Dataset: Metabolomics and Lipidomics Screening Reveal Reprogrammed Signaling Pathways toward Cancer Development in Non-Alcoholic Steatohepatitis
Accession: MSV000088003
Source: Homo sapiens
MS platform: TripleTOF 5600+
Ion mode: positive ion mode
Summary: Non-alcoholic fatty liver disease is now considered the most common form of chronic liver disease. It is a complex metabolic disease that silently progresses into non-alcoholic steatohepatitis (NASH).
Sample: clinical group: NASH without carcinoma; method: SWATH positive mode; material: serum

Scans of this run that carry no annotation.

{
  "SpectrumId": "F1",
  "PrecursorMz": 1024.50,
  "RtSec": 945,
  "peak_mz": [416.217, 506.268, 956.195, 958.164, 1001.479, 1002.579, 1003.148, 1003.531, 1004.089, 1005.505, 1006.181, 1007.487, 1008.457, 1010.064, 1010.303, 1010.443, 1011.002, 1012.216, 1013.343, 1015.331, 1016.430, 1017.451, 1018.403, 1018.560, 1019.696, 1020.138, 1020.643, 1024.487],
  "y": [819, 619, 512, 593, 478, 694, 567, 607, 999, 521, 521, 481, 959, 435, 482, 697, 527, 610, 525, 613, 437, 524, 612, 529, 525, 612, 529, 614]
}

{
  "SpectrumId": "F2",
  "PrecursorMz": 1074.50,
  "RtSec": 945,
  "peak_mz": [112.895, 416.210, 506.265, 556.278, 703.337, 794.298, 1033.261, 1038.925, 1051.443, 1051.553, 1052.120, 1052.219, 1053.379, 1057.125, 1057.690, 1060.622, 1060.797, 1064.174, 1066.434, 1068.167, 1069.096],
  "y": [462, 432, 358, 822, 421, 355, 405, 406, 409, 480, 999, 889, 545, 615, 547, 724, 724, 411, 412, 831, 619]
}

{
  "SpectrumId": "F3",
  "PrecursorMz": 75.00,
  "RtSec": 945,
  "peak_mz": [51.025, 53.003, 53.040, 55.053, 57.060, 58.029, 59.050, 60.050, 60.082, 61.026, 61.038, 61.072, 69.045, 70.069, 72.048, 72.081],
  "y": [22, 78, 67, 30, 15, 16, 999, 97, 83, 79, 84, 63, 174, 26, 30, 43]
}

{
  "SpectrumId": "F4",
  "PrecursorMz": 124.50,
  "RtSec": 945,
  "peak_mz": [55.055, 56.048, 58.066, 59.031, 59.050, 59.074, 60.049, 61.031, 65.040, 69.037, 70.066, 72.082, 73.065, 77.039, 79.055, 81.062, 89.062, 91.055, 93.063, 108.081, 110.079, 114.090, 116.069, 118.088, 119.088, 121.035, 121.090, 122.099],
  "y": [66, 37, 600, 53, 287, 204, 51, 39, 176, 35, 44, 67, 127, 78, 47, 88, 56, 97, 38, 48, 62, 49, 42, 999, 62, 279, 43, 91]
}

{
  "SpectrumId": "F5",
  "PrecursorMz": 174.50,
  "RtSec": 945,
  "peak_mz": [58.067, 77.039, 79.052, 84.080, 84.961, 93.061, 107.051, 117.062, 121.032, 121.104, 133.069, 135.046, 135.096, 137.112, 149.026, 152.143, 156.082, 158.101, 158.157, 159.095, 160.102, 161.096, 162.115, 163.040, 163.082, 166.092, 169.074, 171.115],
  "y": [154, 278, 156, 177, 219, 295, 246, 247, 194, 194, 212, 654, 225, 184, 751, 238, 187, 300, 999, 290, 198, 177, 424, 605, 360, 157, 250, 334]
}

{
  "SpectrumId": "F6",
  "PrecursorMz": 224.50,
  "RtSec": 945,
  "peak_mz": [73.065, 77.039, 79.054, 91.055, 93.070, 111.048, 117.066, 123.117, 129.068, 131.087, 135.120, 149.024, 150.029, 151.115, 159.068, 165.057, 173.084, 193.156, 204.133, 205.161, 207.164, 214.091, 214.251, 217.109, 219.079, 219.176, 220.183, 222.108],
  "y": [154, 141, 136, 214, 218, 157, 110, 125, 124, 113, 123, 999, 113, 121, 344, 342, 121, 118, 131, 532, 152, 165, 479, 296, 141, 146, 172, 173]
}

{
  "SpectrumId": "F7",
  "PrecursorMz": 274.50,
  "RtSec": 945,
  "peak_mz": [57.069, 71.085, 112.895, 121.027, 121.098, 135.078, 149.022, 150.025, 151.027, 161.095, 167.025, 191.105, 196.057, 201.045, 203.104, 205.085, 207.118, 225.173, 253.128, 253.200, 255.177, 256.226, 256.299, 257.229, 257.299, 258.109, 266.156, 270.274],
  "y": [35, 13, 20, 42, 18, 14, 999, 110, 20, 29, 16, 19, 16, 43, 15, 93, 15, 17, 16, 22, 19, 19, 204, 19, 41, 15, 18, 20]
}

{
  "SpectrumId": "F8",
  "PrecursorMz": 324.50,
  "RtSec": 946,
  "peak_mz": [59.048, 98.984, 112.894, 114.893, 171.117, 173.152, 175.134, 199.169, 203.102, 203.183, 240.226, 251.180, 255.181, 279.231, 280.237, 283.179, 291.232, 301.134, 304.291, 307.248, 308.255, 309.244, 312.326, 313.229, 313.327, 314.341, 317.117, 320.285],
  "y": [415, 147, 406, 170, 138, 375, 139, 149, 175, 149, 130, 144, 163, 724, 183, 142, 180, 153, 178, 920, 216, 173, 999, 131, 348, 679, 351, 150]
}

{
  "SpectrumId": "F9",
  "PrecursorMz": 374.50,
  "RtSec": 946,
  "peak_mz": [85.027, 105.068, 112.895, 129.054, 149.022, 209.127, 264.267, 265.274, 293.183, 302.187, 309.255, 310.256, 311.223, 317.220, 341.098, 345.205, 351.198, 352.244, 353.213, 354.211, 355.119, 355.257, 356.267, 362.294, 369.169, 370.294, 371.294, 372.301],
  "y": [145, 90, 73, 61, 159, 50, 174, 45, 60, 57, 75, 52, 68, 55, 75, 70, 67, 48, 181, 52, 50, 75, 52, 58, 55, 999, 342, 54]
}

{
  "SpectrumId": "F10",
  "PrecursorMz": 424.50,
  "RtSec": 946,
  "peak_mz": [112.897, 119.086, 120.089, 129.055, 135.082, 136.084, 147.069, 257.073, 281.142, 295.124, 355.263, 373.275, 387.179, 388.183, 391.288, 401.216, 403.222, 403.275, 404.267, 405.251, 409.160, 413.266, 414.216, 415.213, 415.324, 416.217, 417.213, 421.230],
  "y": [57, 999, 98, 38, 262, 46, 49, 153, 107, 43, 66, 70, 49, 37, 50, 54, 52, 44, 40, 54, 133, 110, 130, 722, 53, 235, 57, 80]
}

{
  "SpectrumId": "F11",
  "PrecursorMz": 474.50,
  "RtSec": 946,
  "peak_mz": [104.107, 119.085, 147.065, 184.073, 221.083, 341.018, 415.214, 426.322, 429.092, 444.333, 445.122, 446.127, 450.300, 451.168, 453.169, 454.174, 455.175, 456.170, 459.260, 460.271, 461.271, 462.341, 463.347, 467.141, 468.140, 468.310, 469.314, 470.315],
  "y": [84, 60, 38, 351, 37, 101, 60, 88, 75, 74, 90, 39, 85, 36, 999, 361, 170, 46, 46, 94, 56, 132, 45, 73, 41, 853, 258, 57]
}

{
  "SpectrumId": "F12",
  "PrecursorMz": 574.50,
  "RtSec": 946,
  "peak_mz": [112.895, 221.080, 296.097, 336.694, 459.194, 497.193, 501.203, 506.250, 551.211, 552.252, 552.398, 553.174, 553.199, 556.273, 557.280, 559.246, 560.303, 562.320, 563.293, 563.351, 564.272, 565.377, 566.414, 567.257, 567.311, 569.295, 570.325, 572.317],
  "y": [230, 233, 231, 247, 252, 228, 216, 243, 303, 277, 355, 228, 201, 559, 280, 202, 382, 999, 370, 307, 205, 205, 450, 309, 205, 489, 307, 385]
}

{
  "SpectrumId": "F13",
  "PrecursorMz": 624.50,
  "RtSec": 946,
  "peak_mz": [221.084, 262.759, 267.003, 268.000, 281.051, 295.098, 355.067, 356.070, 357.066, 358.067, 400.983, 415.032, 604.427, 605.243, 606.296, 606.396, 609.261, 609.344, 610.185, 611.186, 612.186, 612.257, 613.176, 614.152, 615.280, 616.469, 620.395, 622.423],
  "y": [243, 80, 110, 65, 131, 55, 697, 352, 191, 60, 80, 51, 72, 88, 58, 62, 66, 52, 999, 559, 319, 59, 339, 53, 59, 128, 72, 96]
}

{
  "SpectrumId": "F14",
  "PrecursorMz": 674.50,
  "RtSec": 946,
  "peak_mz": [184.075, 221.081, 341.020, 343.015, 355.075, 356.079, 409.160, 429.092, 430.092, 431.089, 550.563, 588.477, 650.421, 651.405, 652.323, 654.328, 655.339, 656.310, 656.396, 657.350, 657.397, 659.341, 661.391, 663.402, 664.405, 666.318, 666.419, 671.320],
  "y": [228, 233, 278, 234, 294, 226, 317, 999, 663, 213, 212, 261, 215, 230, 708, 275, 231, 216, 428, 371, 323, 262, 279, 294, 432, 233, 277, 310]
}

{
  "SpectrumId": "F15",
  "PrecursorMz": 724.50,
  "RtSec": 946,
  "peak_mz": [184.072, 185.081, 262.763, 337.234, 506.259, 682.459, 684.435, 686.541, 701.391, 702.383, 703.358, 703.575, 704.572, 705.414, 705.573, 706.412, 707.118, 708.335, 708.429, 709.391, 711.365, 713.333, 716.328, 716.382, 717.378, 718.504, 719.381, 720.506],
  "y": [643, 69, 77, 63, 66, 205, 55, 64, 60, 60, 87, 999, 656, 135, 117, 78, 69, 131, 60, 61, 70, 78, 70, 66, 192, 61, 87, 70]
}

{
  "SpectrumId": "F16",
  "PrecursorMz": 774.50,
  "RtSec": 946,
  "peak_mz": [184.075, 437.192, 453.161, 729.324, 752.334, 752.489, 755.441, 757.256, 757.398, 758.223, 758.568, 759.221, 760.238, 760.360, 760.583, 762.499, 762.611, 764.351, 764.421, 765.365, 765.553, 767.504, 768.463, 768.525, 769.304, 769.430, 770.318, 771.320],
  "y": [884, 412, 440, 308, 439, 225, 480, 440, 327, 542, 328, 642, 486, 343, 999, 227, 300, 502, 299, 313, 256, 259, 402, 301, 676, 315, 473, 259]
}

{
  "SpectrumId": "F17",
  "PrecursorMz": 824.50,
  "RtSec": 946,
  "peak_mz": [184.071, 425.134, 437.190, 453.165, 455.181, 506.274, 507.269, 694.355, 793.368, 801.378, 802.476, 804.432, 806.566, 807.379, 807.577, 808.286, 808.571, 808.961, 809.354, 811.496, 815.351, 816.437, 817.429, 818.371, 818.507, 820.521, 821.512, 822.515],
  "y": [369, 287, 500, 803, 280, 358, 267, 346, 296, 527, 300, 674, 999, 374, 792, 283, 411, 337, 339, 524, 795, 563, 359, 339, 263, 339, 343, 265]
}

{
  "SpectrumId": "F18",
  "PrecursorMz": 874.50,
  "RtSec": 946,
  "peak_mz": [320.720, 416.211, 453.168, 454.160, 528.530, 644.421, 650.469, 655.441, 678.393, 682.395, 684.359, 722.397, 728.480, 850.469, 853.434, 856.450, 857.330, 858.307, 859.463, 860.426, 863.480, 866.469, 866.553, 868.346, 870.921, 871.691, 871.974, 872.387],
  "y": [245, 233, 999, 536, 276, 230, 405, 261, 356, 298, 267, 244, 276, 364, 266, 267, 786, 401, 500, 233, 252, 267, 267, 234, 268, 235, 301, 268]
}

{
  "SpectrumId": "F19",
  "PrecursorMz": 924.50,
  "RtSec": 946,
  "peak_mz": [416.214, 506.265, 620.445, 634.404, 642.426, 678.404, 750.358, 768.298, 816.304, 816.434, 824.278, 826.272, 842.247, 844.235, 870.219, 903.471, 905.489, 906.209, 907.270, 911.200, 912.417, 914.862, 915.985, 916.494, 918.400, 920.427, 921.487, 922.004],
  "y": [500, 484, 637, 670, 464, 480, 475, 536, 581, 527, 999, 467, 591, 531, 479, 462, 675, 550, 463, 613, 557, 492, 618, 492, 554, 493, 555, 494]
}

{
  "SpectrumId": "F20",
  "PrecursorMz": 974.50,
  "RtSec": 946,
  "peak_mz": [112.895, 416.220, 488.543, 506.263, 618.446, 680.417, 694.381, 780.331, 796.378, 822.250, 846.230, 882.221, 900.190, 902.201, 916.199, 951.481, 958.182, 959.128, 959.522, 960.148, 963.504, 964.520, 965.555, 966.135, 966.525, 967.052, 971.552, 974.508],
  "y": [517, 758, 633, 578, 520, 621, 653, 634, 694, 597, 500, 506, 771, 458, 859, 467, 560, 532, 527, 769, 561, 999, 588, 829, 766, 530, 649, 475]
}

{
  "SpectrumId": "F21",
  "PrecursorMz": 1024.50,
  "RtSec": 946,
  "peak_mz": [398.204, 416.219, 454.167, 506.275, 620.436, 702.340, 716.318, 778.380, 926.435, 930.273, 932.181, 956.148, 962.164, 1002.533, 1004.624, 1005.524, 1006.111, 1007.280, 1007.477, 1010.063, 1011.953, 1012.180, 1012.564, 1013.169, 1015.666, 1018.097, 1020.469, 1021.805],
  "y": [741, 881, 428, 742, 430, 801, 536, 478, 783, 610, 698, 532, 711, 724, 453, 869, 727, 725, 549, 999, 774, 503, 637, 550, 911, 547, 821, 550]
}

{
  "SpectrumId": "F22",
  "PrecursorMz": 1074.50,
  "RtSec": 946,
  "peak_mz": [112.893, 114.895, 399.219, 416.210, 417.210, 702.328, 972.182, 984.189, 1050.611, 1051.892, 1052.228, 1054.332, 1054.463, 1054.942, 1056.055, 1057.155, 1059.469, 1060.551, 1061.130, 1061.354, 1062.496, 1063.076, 1063.564, 1068.705, 1069.558, 1069.652, 1069.818, 1070.585],
  "y": [459, 353, 340, 999, 347, 363, 670, 565, 584, 697, 365, 585, 439, 366, 959, 586, 367, 888, 444, 660, 367, 514, 515, 442, 334, 295, 295, 516]
}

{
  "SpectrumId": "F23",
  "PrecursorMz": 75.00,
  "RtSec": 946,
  "peak_mz": [52.018, 53.002, 53.039, 55.049, 58.029, 58.063, 59.051, 60.052, 60.082, 61.039, 65.041, 69.045, 70.042, 70.065, 72.080, 73.065],
  "y": [26, 143, 62, 36, 28, 39, 999, 95, 38, 191, 69, 239, 10, 20, 57, 31]
}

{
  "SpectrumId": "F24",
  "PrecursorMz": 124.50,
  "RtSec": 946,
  "peak_mz": [56.054, 58.066, 59.050, 59.074, 61.036, 65.038, 67.057, 70.065, 72.082, 73.066, 77.038, 79.053, 81.071, 83.086, 91.056, 93.057, 94.055, 100.075, 107.076, 109.011, 114.095, 115.096, 116.075, 118.088, 119.089, 120.083, 121.034, 122.096],
  "y": [41, 657, 335, 219, 51, 183, 48, 55, 143, 147, 148, 113, 46, 70, 115, 102, 49, 44, 83, 65, 47, 47, 44, 999, 96, 104, 185, 81]
}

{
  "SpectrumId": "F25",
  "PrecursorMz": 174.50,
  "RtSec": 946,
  "peak_mz": [73.064, 91.056, 102.090, 105.069, 107.052, 112.897, 117.064, 118.087, 121.027, 131.083, 133.065, 135.045, 135.109, 136.114, 143.070, 145.062, 146.076, 149.024, 151.107, 157.088, 158.095, 158.152, 159.156, 162.119, 163.041, 170.094, 171.094, 171.149],
  "y": [201, 197, 232, 281, 273, 320, 182, 183, 163, 152, 235, 532, 214, 142, 158, 160, 203, 818, 299, 152, 194, 999, 284, 240, 201, 140, 140, 214]
}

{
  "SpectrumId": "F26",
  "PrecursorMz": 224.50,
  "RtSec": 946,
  "peak_mz": [57.071, 77.039, 91.055, 93.073, 117.073, 121.029, 128.064, 129.068, 131.087, 145.103, 149.025, 155.074, 158.028, 159.063, 161.101, 165.059, 175.105, 175.150, 177.060, 181.090, 203.148, 205.160, 209.156, 214.253, 217.110, 219.172, 220.186, 222.115],
  "y": [131, 225, 162, 150, 178, 192, 134, 150, 140, 176, 999, 235, 160, 285, 197, 375, 124, 243, 194, 138, 147, 714, 143, 366, 208, 181, 160, 225]
}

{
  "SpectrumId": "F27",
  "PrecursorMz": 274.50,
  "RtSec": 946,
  "peak_mz": [57.069, 81.071, 95.084, 112.892, 121.026, 122.034, 133.094, 135.114, 144.175, 147.118, 149.022, 150.025, 151.024, 163.075, 183.095, 201.045, 202.044, 203.184, 205.084, 239.138, 247.185, 253.121, 255.132, 256.299, 257.301, 269.262, 270.284, 271.281],
  "y": [34, 12, 16, 17, 47, 11, 25, 11, 21, 16, 999, 114, 17, 13, 14, 26, 12, 12, 77, 23, 13, 17, 11, 197, 27, 18, 32, 11]
}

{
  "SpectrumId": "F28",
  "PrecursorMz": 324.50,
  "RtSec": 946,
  "peak_mz": [59.048, 111.116, 112.893, 114.893, 115.110, 147.118, 173.152, 199.171, 203.111, 277.218, 279.232, 293.215, 300.325, 301.141, 307.140, 307.246, 308.249, 309.232, 312.327, 313.176, 313.335, 314.341, 315.196, 315.342, 316.243, 317.116, 318.109, 321.125],
  "y": [271, 169, 252, 186, 190, 146, 352, 162, 143, 136, 572, 156, 184, 224, 162, 999, 177, 320, 638, 135, 219, 494, 156, 245, 187, 242, 188, 189]
}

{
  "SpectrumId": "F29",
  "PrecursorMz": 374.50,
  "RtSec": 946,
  "peak_mz": [85.027, 105.070, 112.897, 149.024, 195.093, 264.270, 266.996, 267.132, 268.265, 302.188, 309.258, 311.229, 312.211, 327.229, 351.927, 352.241, 353.210, 354.216, 355.075, 355.238, 358.302, 365.165, 365.279, 367.250, 369.147, 370.299, 371.301, 372.308],
  "y": [181, 101, 75, 236, 42, 131, 48, 44, 57, 64, 67, 96, 56, 43, 63, 61, 344, 144, 47, 167, 85, 69, 46, 85, 65, 999, 316, 73]
}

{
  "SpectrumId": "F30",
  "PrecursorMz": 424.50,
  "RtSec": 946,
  "peak_mz": [112.896, 119.086, 120.089, 121.066, 129.056, 135.081, 147.065, 149.024, 207.034, 257.076, 281.140, 295.109, 355.264, 373.273, 387.181, 403.231, 405.259, 407.264, 409.158, 411.265, 413.254, 414.215, 414.261, 415.214, 416.217, 417.217, 421.235, 421.314],
  "y": [45, 999, 99, 36, 43, 294, 59, 36, 36, 73, 123, 56, 56, 38, 38, 37, 71, 51, 108, 47, 81, 88, 39, 842, 248, 64, 65, 61]
}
